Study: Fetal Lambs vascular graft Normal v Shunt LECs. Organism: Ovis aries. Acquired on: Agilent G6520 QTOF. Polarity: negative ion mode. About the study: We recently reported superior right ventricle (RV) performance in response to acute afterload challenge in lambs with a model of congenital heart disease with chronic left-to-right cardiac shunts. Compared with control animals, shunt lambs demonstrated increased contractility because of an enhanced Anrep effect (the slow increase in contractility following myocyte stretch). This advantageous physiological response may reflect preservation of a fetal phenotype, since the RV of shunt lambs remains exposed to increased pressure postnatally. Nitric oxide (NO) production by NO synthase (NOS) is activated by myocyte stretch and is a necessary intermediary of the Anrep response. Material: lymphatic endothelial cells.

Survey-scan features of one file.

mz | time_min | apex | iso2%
168.836 | 1.27 | 1.0e3 | -
293.188 | 1.27 | 9.6e2 | -
223.023 | 1.27 | 9.3e2 | -
249.152 | 1.28 | 1.0e3 | -
138.020 | 1.28 | 9.9e2 | -
365.016 | 1.28 | 9.3e2 | -
235.177 | 1.28 | 8.5e2 | -
277.199 | 1.30 | 1.2e3 | -
280.236 | 1.32 | 1.7e3 | -
196.875 | 1.32 | 1.5e3 | -
361.005 | 1.32 | 1.2e3 | -
158.921 | 1.32 | 9.7e2 | -
420.861 | 1.32 | 9.1e2 | -
396.216 | 1.33 | 1.1e3 | -
164.999 | 1.33 | 9.4e2 | -
486.945 | 1.33 | 8.9e2 | -
484.937 | 1.35 | 8.9e2 | -
209.006 | 1.37 | 1.0e3 | -
138.942 | 1.37 | 9.3e2 | -
496.890 | 1.37 | 9.0e2 | -
137.037 | 1.37 | 8.9e2 | -
338.972 | 1.37 | 8.7e2 | -
434.877 | 1.40 | 1.1e3 | -
420.874 | 1.40 | 9.3e2 | -
192.883 | 1.42 | 1.3e3 | -
258.921 | 1.42 | 9.9e2 | -
230.988 | 1.42 | 8.5e2 | -
412.846 | 1.43 | 1.5e3 | -
468.896 | 1.43 | 1.0e3 | -
438.861 | 1.45 | 1.4e3 | -
181.006 | 1.45 | 1.1e3 | -
482.941 | 1.45 | 9.6e2 | -
416.805 | 1.45 | 8.5e2 | -
432.905 | 1.45 | 8.2e2 | -
243.968 | 1.47 | 1.5e3 | -
969.009 | 1.47 | 1.2e3 | -
336.967 | 1.47 | 8.4e2 | -
171.101 | 1.48 | 1.1e3 | -
189.002 | 1.48 | 1.0e3 | -
252.902 | 1.50 | 1.4e3 | -
994.032 | 1.53 | 1.6e3 | -
363.007 | 1.53 | 8.2e2 | -
319.230 | 1.55 | 1.5e3 | -
202.027 | 1.55 | 1.4e3 | -
194.934 | 1.55 | 1.4e3 | -
297.153 | 1.55 | 9.3e2 | -
908.053 | 1.57 | 1.4e3 | -
249.974 | 1.57 | 1.1e3 | -
249.149 | 1.57 | 1.0e3 | -
424.841 | 1.57 | 9.8e2 | -
143.019 | 1.57 | 9.5e2 | -
269.244 | 1.57 | 9.2e2 | -
1186.151 | 1.57 | 8.8e2 | -
203.012 | 1.58 | 1.7e3 | -
412.846 | 1.58 | 1.7e3 | -
414.825 | 1.58 | 1.0e3 | -
440.855 | 1.58 | 1.0e3 | -
184.960 | 1.58 | 9.7e2 | -
422.854 | 1.58 | 9.5e2 | -
470.893 | 1.58 | 9.3e2 | -
783.004 | 1.58 | 8.1e2 | -
284.268 | 1.60 | 1.6e3 | -
361.006 | 1.60 | 1.1e3 | -
1032.983 | 1.60 | 9.8e2 | -
181.000 | 1.60 | 9.2e2 | -
220.923 | 1.62 | 1.4e3 | -
295.230 | 1.62 | 9.9e2 | -
350.845 | 1.62 | 8.9e2 | -
434.875 | 1.63 | 1.4e3 | -
223.022 | 1.63 | 1.3e3 | -
202.030 | 1.63 | 1.2e3 | -
185.153 | 1.63 | 8.3e2 | -
188.937 | 1.65 | 8.2e2 | -
250.019 | 1.65 | 8.1e2 | -
121.034 | 1.67 | 1.5e3 | -
285.100 | 1.67 | 1.2e3 | -
269.250 | 1.67 | 9.8e2 | -
396.842 | 1.67 | 9.7e2 | -
404.981 | 1.67 | 9.5e2 | -
223.026 | 1.68 | 1.3e3 | -
295.227 | 1.68 | 1.3e3 | -
170.835 | 1.68 | 1.2e3 | -
484.939 | 1.68 | 9.5e2 | -
286.975 | 1.68 | 9.4e2 | -
544.967 | 1.68 | 8.8e2 | -
426.829 | 1.68 | 8.4e2 | -
161.003 | 1.68 | 8.4e2 | -
546.960 | 1.68 | 8.3e2 | -
408.860 | 1.70 | 1.7e3 | -
438.853 | 1.70 | 1.5e3 | -
691.976 | 1.70 | 1.5e3 | -
855.980 | 1.70 | 1.4e3 | -
1008.027 | 1.70 | 1.4e3 | -
218.924 | 1.70 | 1.4e3 | -
256.899 | 1.70 | 1.3e3 | -
323.012 | 1.70 | 1.3e3 | -
406.865 | 1.70 | 1.3e3 | -
339.198 | 1.70 | 1.2e3 | -
361.013 | 1.70 | 1.2e3 | -
414.817 | 1.70 | 1.2e3 | -
241.974 | 1.70 | 1.0e3 | -
498.878 | 1.70 | 9.5e2 | -
434.889 | 1.70 | 9.0e2 | -
230.987 | 1.70 | 9.0e2 | -
1036.070 | 1.70 | 8.9e2 | -
188.009 | 1.70 | 8.7e2 | -
130.991 | 1.70 | 8.6e2 | -
236.005 | 1.70 | 8.4e2 | -
317.085 | 1.70 | 8.3e2 | -
445.191 | 1.72 | 1.5e3 | -
969.003 | 1.72 | 1.5e3 | -
235.180 | 1.72 | 1.4e3 | -
277.205 | 1.72 | 1.3e3 | -
293.186 | 1.72 | 1.3e3 | -
440.850 | 1.72 | 1.2e3 | -
336.971 | 1.72 | 1.1e3 | -
396.219 | 1.72 | 9.9e2 | -
186.964 | 1.72 | 9.2e2 | -
402.976 | 1.72 | 9.1e2 | -
209.007 | 1.72 | 9.1e2 | -
1006.019 | 1.72 | 8.6e2 | -
303.988 | 1.72 | 8.6e2 | -
297.242 | 1.73 | 1.1e3 | -
342.960 | 1.73 | 1.1e3 | -
222.028 | 1.73 | 1.1e3 | -
365.016 | 1.73 | 1.1e3 | -
158.920 | 1.73 | 8.6e2 | -
352.846 | 1.73 | 8.2e2 | -
247.056 | 1.75 | 1.5e3 | -
194.937 | 1.75 | 1.0e3 | -
174.954 | 1.75 | 8.4e2 | -
138.941 | 1.77 | 8.8e2 | -
473.257 | 1.77 | 8.2e2 | -
194.987 | 1.77 | 8.1e2 | -
1040.038 | 1.78 | 1.7e3 | -
706.993 | 1.78 | 1.6e3 | -
177.038 | 1.78 | 1.5e3 | -
908.050 | 1.78 | 1.3e3 | -
170.832 | 1.80 | 1.3e3 | -
208.070 | 1.80 | 1.3e3 | -
412.820 | 1.80 | 1.3e3 | -
176.990 | 1.80 | 1.2e3 | -
780.028 | 1.80 | 1.1e3 | -
155.946 | 1.80 | 8.8e2 | -
134.874 | 1.83 | 1.4e3 | -
247.047 | 1.83 | 1.3e3 | -
253.020 | 1.83 | 9.8e2 | -
398.804 | 1.87 | 1.4e3 | -
400.790 | 1.87 | 1.4e3 | -
134.982 | 1.87 | 1.1e3 | -
474.831 | 1.87 | 9.1e2 | -
174.955 | 1.87 | 8.6e2 | -
173.958 | 1.88 | 1.0e3 | -
416.268 | 1.88 | 9.8e2 | -
443.224 | 1.88 | 8.2e2 | -
136.872 | 1.92 | 1.7e3 | -
176.986 | 1.92 | 1.6e3 | -
402.789 | 1.92 | 1.6e3 | -
121.030 | 1.92 | 1.5e3 | -
396.831 | 1.92 | 1.4e3 | -
138.869 | 1.92 | 1.4e3 | -
766.009 | 1.92 | 1.2e3 | -
580.258 | 1.92 | 1.2e3 | -
182.858 | 1.92 | 1.1e3 | -
262.932 | 1.92 | 1.0e3 | -
61.989 | 1.92 | 8.8e2 | -
394.845 | 1.93 | 1.3e3 | -
178.865 | 1.93 | 1.2e3 | -
180.859 | 1.93 | 1.1e3 | -
598.513 | 1.95 | 8.2e2 | -
389.285 | 2.03 | 1.6e3 | -
581.523 | 2.03 | 1.5e3 | -
403.303 | 2.03 | 1.3e3 | -
412.342 | 2.07 | 1.1e3 | -
695.310 | 2.07 | 9.9e2 | -
297.045 | 2.10 | 1.1e3 | -
352.318 | 2.10 | 1.0e3 | -
441.248 | 2.10 | 9.6e2 | -
706.993 | 2.12 | 1.6e3 | -
1040.035 | 2.12 | 1.6e3 | -
271.008 | 2.12 | 1.6e3 | -
916.603 | 2.12 | 1.5e3 | -
367.208 | 2.12 | 9.1e2 | -
307.189 | 2.12 | 8.6e2 | -
195.137 | 2.12 | 8.4e2 | -
206.162 | 2.13 | 1.6e3 | -
394.368 | 2.13 | 1.5e3 | -
253.035 | 2.13 | 1.4e3 | -
219.176 | 2.13 | 1.3e3 | -
468.884 | 2.13 | 1.3e3 | -
149.008 | 2.13 | 1.2e3 | -
384.823 | 2.13 | 1.0e3 | -
441.242 | 2.13 | 1.0e3 | -
827.982 | 2.13 | 9.3e2 | -
470.888 | 2.15 | 1.8e3 | -
299.020 | 2.15 | 1.7e3 | -
396.844 | 2.15 | 1.4e3 | -
356.853 | 2.15 | 1.3e3 | -
280.242 | 2.15 | 1.2e3 | -
392.835 | 2.15 | 1.2e3 | -
136.871 | 2.15 | 1.1e3 | -
134.875 | 2.15 | 1.1e3 | -
250.146 | 2.15 | 9.9e2 | -
382.231 | 2.15 | 9.7e2 | -
60.993 | 2.15 | 8.3e2 | -
310.309 | 2.17 | 1.6e3 | -
350.852 | 2.17 | 1.5e3 | -
302.991 | 2.17 | 1.3e3 | -
367.344 | 2.17 | 1.2e3 | -
221.152 | 2.17 | 1.2e3 | -
235.131 | 2.17 | 8.2e2 | -
445.201 | 2.18 | 1.1e3 | -
209.069 | 2.20 | 1.4e3 | -
276.944 | 2.20 | 1.2e3 | -
256.898 | 2.20 | 9.2e2 | -
155.071 | 2.20 | 8.5e2 | -
304.983 | 2.22 | 1.4e3 | -
807.988 | 2.22 | 1.1e3 | -
396.221 | 2.22 | 1.0e3 | -
253.030 | 2.22 | 9.7e2 | -
908.052 | 2.22 | 9.4e2 | -
348.841 | 2.22 | 9.3e2 | -
418.883 | 2.22 | 8.8e2 | -
390.815 | 2.23 | 1.5e3 | -
867.010 | 2.23 | 9.9e2 | -
313.020 | 2.23 | 9.1e2 | -
484.937 | 2.23 | 8.3e2 | -
116.072 | 2.25 | 1.5e3 | -
241.216 | 2.25 | 1.0e3 | -
297.241 | 2.25 | 9.7e2 | -
207.136 | 2.25 | 8.7e2 | -
357.121 | 2.25 | 8.3e2 | -
350.844 | 2.27 | 1.3e3 | -
430.907 | 2.27 | 1.1e3 | -
323.013 | 2.27 | 1.0e3 | -
827.990 | 2.27 | 8.9e2 | -
342.966 | 2.27 | 8.4e2 | -
225.149 | 2.27 | 8.2e2 | -
138.020 | 2.28 | 1.1e3 | -
235.177 | 2.28 | 8.9e2 | -
402.977 | 2.28 | 8.5e2 | -
1006.032 | 2.30 | 8.2e2 | -
440.851 | 2.32 | 9.3e2 | -
250.143 | 2.32 | 8.9e2 | -
486.942 | 2.33 | 1.3e3 | -
269.246 | 2.33 | 1.0e3 | -
188.005 | 2.37 | 1.5e3 | -
1008.028 | 2.37 | 1.4e3 | -
472.896 | 2.37 | 1.0e3 | -
492.924 | 2.37 | 9.2e2 | -
287.972 | 2.37 | 8.8e2 | -
168.836 | 2.37 | 8.5e2 | -
256.091 | 2.38 | 1.2e3 | -
181.008 | 2.38 | 1.2e3 | -
500.948 | 2.38 | 9.7e2 | -
440.854 | 2.38 | 8.9e2 | -
303.992 | 2.38 | 8.2e2 | -
138.940 | 2.40 | 8.4e2 | -
438.863 | 2.42 | 1.2e3 | -
338.971 | 2.42 | 1.1e3 | -
343.248 | 2.42 | 9.2e2 | -
504.938 | 2.42 | 8.4e2 | -
434.901 | 2.43 | 1.7e3 | -
241.068 | 2.43 | 1.4e3 | -
295.226 | 2.43 | 1.4e3 | -
411.107 | 2.43 | 1.3e3 | -
256.897 | 2.43 | 1.2e3 | -
498.873 | 2.43 | 1.2e3 | -
98.952 | 2.43 | 1.1e3 | -
502.947 | 2.43 | 1.1e3 | -
440.938 | 2.43 | 9.3e2 | -
143.022 | 2.45 | 1.5e3 | -
335.224 | 2.45 | 9.0e2 | -
294.909 | 2.45 | 8.4e2 | -
189.005 | 2.47 | 1.8e3 | -
174.952 | 2.47 | 1.5e3 | -
445.192 | 2.47 | 1.4e3 | -
430.910 | 2.47 | 1.3e3 | -
462.908 | 2.47 | 1.3e3 | -
160.915 | 2.47 | 1.1e3 | -
288.975 | 2.47 | 1.0e3 | -
807.993 | 2.47 | 1.0e3 | -
458.922 | 2.47 | 1.0e3 | -
207.136 | 2.47 | 9.1e2 | -
544.963 | 2.47 | 8.6e2 | -
488.946 | 2.47 | 8.5e2 | -
159.010 | 2.47 | 8.3e2 | -
188.007 | 2.48 | 1.7e3 | -
176.984 | 2.48 | 1.3e3 | -
438.857 | 2.48 | 1.3e3 | -
155.946 | 2.48 | 1.2e3 | -
156.948 | 2.48 | 1.2e3 | -
442.935 | 2.48 | 9.8e2 | -
396.221 | 2.48 | 9.1e2 | -
432.908 | 2.50 | 1.4e3 | -
363.010 | 2.50 | 1.4e3 | -
317.083 | 2.50 | 1.0e3 | -
241.217 | 2.50 | 1.0e3 | -
299.254 | 2.50 | 9.5e2 | -
122.035 | 2.50 | 9.4e2 | -
392.840 | 2.50 | 9.2e2 | -
176.930 | 2.52 | 1.3e3 | -
156.952 | 2.52 | 1.2e3 | -
520.927 | 2.53 | 9.3e2 | -
184.960 | 2.55 | 1.4e3 | -
252.903 | 2.55 | 1.3e3 | -
504.951 | 2.55 | 1.3e3 | -
494.925 | 2.55 | 1.2e3 | -
440.926 | 2.55 | 1.2e3 | -
422.877 | 2.55 | 9.9e2 | -
301.995 | 2.55 | 9.2e2 | -
125.096 | 2.55 | 8.5e2 | -
414.852 | 2.55 | 8.4e2 | -
434.901 | 2.57 | 1.4e3 | -
365.012 | 2.57 | 1.2e3 | -
292.201 | 2.57 | 1.1e3 | -
466.890 | 2.57 | 1.1e3 | -
496.907 | 2.57 | 1.0e3 | -
476.906 | 2.57 | 9.2e2 | -
168.966 | 2.60 | 1.8e3 | -
173.959 | 2.60 | 1.5e3 | -
211.133 | 2.60 | 1.3e3 | -
416.892 | 2.60 | 1.3e3 | -
326.187 | 2.60 | 1.3e3 | -
262.932 | 2.60 | 1.2e3 | -
198.874 | 2.60 | 1.0e3 | -
442.927 | 2.60 | 9.7e2 | -
357.257 | 2.60 | 9.1e2 | -
222.922 | 2.60 | 9.0e2 | -
203.904 | 2.62 | 1.6e3 | -
691.976 | 2.62 | 1.4e3 | -
189.008 | 2.62 | 1.3e3 | -
295.066 | 2.62 | 1.3e3 | -
289.970 | 2.62 | 1.3e3 | -
502.952 | 2.62 | 1.2e3 | -
307.202 | 2.62 | 1.2e3 | -
478.908 | 2.62 | 1.2e3 | -
857.977 | 2.62 | 1.1e3 | -
394.846 | 2.62 | 1.0e3 | -
1042.034 | 2.62 | 9.9e2 | -
290.967 | 2.62 | 9.5e2 | -
421.884 | 2.62 | 9.3e2 | -
357.263 | 2.62 | 9.2e2 | -
320.234 | 2.62 | 9.0e2 | -
827.982 | 2.62 | 8.8e2 | -
185.152 | 2.62 | 8.7e2 | -
177.036 | 2.62 | 8.4e2 | -
214.938 | 2.62 | 8.2e2 | -
176.982 | 2.63 | 1.6e3 | -
363.009 | 2.63 | 1.5e3 | -
160.917 | 2.63 | 1.3e3 | -
338.967 | 2.63 | 1.2e3 | -
351.227 | 2.63 | 9.7e2 | -
419.884 | 2.63 | 9.4e2 | -
462.904 | 2.63 | 9.4e2 | -
1001.920 | 2.63 | 9.1e2 | -
428.921 | 2.63 | 8.2e2 | -
478.914 | 2.65 | 1.3e3 | -
373.256 | 2.65 | 1.0e3 | -
183.004 | 2.65 | 9.0e2 | -
959.967 | 2.65 | 8.5e2 | -
287.972 | 2.67 | 1.7e3 | -
420.886 | 2.67 | 1.5e3 | -
321.215 | 2.67 | 1.5e3 | -
249.150 | 2.67 | 1.3e3 | -
187.095 | 2.67 | 1.3e3 | -
205.902 | 2.67 | 1.3e3 | -
343.245 | 2.67 | 1.3e3 | -
335.222 | 2.67 | 1.3e3 | -
229.947 | 2.67 | 1.1e3 | -
396.843 | 2.67 | 1.1e3 | -
281.046 | 2.67 | 1.1e3 | -
1022.059 | 2.67 | 1.0e3 | -
482.917 | 2.67 | 1.0e3 | -
468.894 | 2.68 | 1.7e3 | -
91.035 | 2.68 | 1.6e3 | -
122.043 | 2.68 | 1.6e3 | -
336.973 | 2.68 | 1.5e3 | -
1006.022 | 2.68 | 1.4e3 | -
1036.072 | 2.68 | 1.4e3 | -
312.172 | 2.68 | 1.4e3 | -
490.937 | 2.68 | 1.3e3 | -
466.901 | 2.68 | 1.3e3 | -
233.045 | 2.68 | 1.2e3 | -
241.213 | 2.68 | 1.2e3 | -
1058.040 | 2.68 | 1.2e3 | -
155.070 | 2.68 | 1.1e3 | -
290.973 | 2.68 | 1.1e3 | -
110.976 | 2.68 | 1.1e3 | -
422.880 | 2.68 | 1.1e3 | -
472.894 | 2.68 | 1.0e3 | -
999.923 | 2.68 | 1.0e3 | -
143.068 | 2.68 | 9.9e2 | -
232.928 | 2.68 | 9.5e2 | -
856.980 | 2.68 | 8.6e2 | -
340.969 | 2.68 | 8.6e2 | -
158.919 | 2.70 | 1.7e3 | -
406.865 | 2.70 | 1.6e3 | -
301.215 | 2.70 | 1.6e3 | -
196.876 | 2.70 | 1.5e3 | -
